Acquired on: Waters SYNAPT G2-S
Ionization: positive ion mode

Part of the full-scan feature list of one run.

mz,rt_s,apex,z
113.986,625,1.2e2,-
365.134,627,3.0e2,-
232.896,627,2.8e2,-
220.145,627,2.0e2,-
174.938,627,2.0e2,-
245.116,627,1.9e2,-
230.248,627,1.8e2,-
162.104,627,1.7e2,-
106.052,627,1.6e2,-
109.065,627,1.3e2,-
131.930,627,1.2e2,-
132.061,629,2.3e2,-
122.924,629,1.7e2,-
155.094,629,1.7e2,-
182.058,630,2.2e2,-
273.093,630,1.8e2,-
197.106,631,2.1e2,-
261.110,631,1.9e2,-
360.242,631,1.0e2,-
144.101,635,3.5e2,-
134.061,635,3.4e2,-
178.109,635,1.4e2,-
352.100,635,1.2e2,-
141.086,639,3.5e2,-
184.890,639,3.3e2,-
149.955,639,2.4e2,-
167.105,639,2.0e2,-
247.119,639,1.8e2,-
138.067,643,3.1e2,-
132.003,643,2.6e2,-
151.074,643,2.5e2,-
291.113,646,3.0e2,-
167.093,646,2.8e2,-
158.962,646,2.8e2,-
313.087,646,1.7e2,-
498.902,646,1.5e2,-
121.040,646,1.4e2,-
140.068,646,9.4e1,-
122.060,649,3.4e2,-
142.018,649,1.4e2,-
